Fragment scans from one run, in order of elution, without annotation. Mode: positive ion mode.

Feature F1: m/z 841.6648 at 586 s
peak 115.1121 / 14
peak 117.0890 / 10
peak 173.1541 / 17
peak 174.1584 / 4
peak 231.1951 / 19
peak 255.2357 / 5
peak 278.7381 / 4
peak 298.7381 / 4
peak 369.2668 / 6
peak 838.6359 / 73
peak 839.1373 / 100
peak 839.3151 / 4
peak 839.6359 / 68
peak 840.1448 / 24

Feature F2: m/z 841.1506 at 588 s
peak 115.1116 / 20
peak 116.0784 / 4
peak 117.0899 / 16
peak 173.1539 / 24
peak 174.1561 / 6
peak 175.1339 / 7
peak 231.1958 / 6
peak 289.2374 / 9
peak 349.2586 / 5
peak 737.5041 / 4
peak 739.0125 / 4
peak 837.4131 / 4
peak 838.1344 / 8
peak 838.6354 / 100
peak 838.9345 / 12
peak 839.1339 / 86
peak 839.2736 / 5
peak 839.6401 / 42

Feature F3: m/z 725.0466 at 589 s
peak 115.1124 / 9
peak 173.1537 / 20
peak 231.1970 / 4
peak 714.0388 / 5
peak 714.5450 / 5
peak 722.5525 / 100
peak 723.0540 / 83

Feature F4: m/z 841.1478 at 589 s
peak 115.1118 / 9
peak 117.0898 / 8
peak 173.1529 / 13
peak 174.1571 / 5
peak 175.1340 / 4
peak 231.1944 / 7
peak 289.2344 / 4
peak 291.2268 / 6
peak 838.2490 / 5
peak 838.6336 / 74
peak 839.1361 / 100
peak 839.6398 / 30

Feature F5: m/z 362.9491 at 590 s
peak 105.0331 / 40
peak 123.9420 / 37
peak 147.0568 / 38
peak 158.9660 / 35
peak 163.0767 / 100
peak 164.0763 / 46
peak 226.9569 / 31
peak 232.0767 / 38
peak 274.0510 / 42
peak 328.3037 / 44
peak 360.3598 / 38
peak 361.1436 / 37
peak 361.1738 / 40

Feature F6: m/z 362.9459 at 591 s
peak 105.0330 / 47
peak 106.0382 / 23
peak 107.0380 / 26
peak 158.9646 / 28
peak 163.0753 / 100
peak 164.0826 / 32
peak 223.0941 / 23
peak 226.9533 / 38
peak 321.1064 / 21

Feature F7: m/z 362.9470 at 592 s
peak 105.0327 / 41
peak 149.0283 / 23
peak 158.9636 / 36
peak 163.0339 / 22
peak 163.0740 / 100
peak 164.0759 / 40
peak 210.0553 / 19
peak 226.9506 / 15
peak 243.0999 / 31
peak 244.1075 / 31
peak 252.8825 / 22
peak 360.3605 / 16

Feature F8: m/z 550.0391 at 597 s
peak 115.9594 / 33
peak 116.9668 / 8
peak 133.9642 / 9
peak 327.1159 / 8
peak 508.9770 / 8
peak 509.4761 / 12
peak 526.9914 / 100
peak 527.4931 / 31
peak 527.9990 / 13
peak 528.4987 / 9
peak 529.4974 / 10
peak 529.9944 / 10
peak 537.4999 / 15
peak 538.5020 / 72
peak 539.0007 / 32
peak 539.5067 / 25
peak 540.4975 / 11
peak 545.9465 / 10

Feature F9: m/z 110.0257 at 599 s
peak 89.0145 / 23
peak 90.0095 / 48
peak 91.0040 / 26
peak 92.9014 / 26
peak 97.1003 / 24
peak 99.0130 / 100
peak 99.9280 / 24
peak 100.0135 / 48
peak 101.0116 / 23

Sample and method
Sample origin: Homo sapiens
Acquired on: maXis
Preparation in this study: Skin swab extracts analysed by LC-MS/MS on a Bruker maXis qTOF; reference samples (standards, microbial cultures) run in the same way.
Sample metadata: material: skin swab
Study: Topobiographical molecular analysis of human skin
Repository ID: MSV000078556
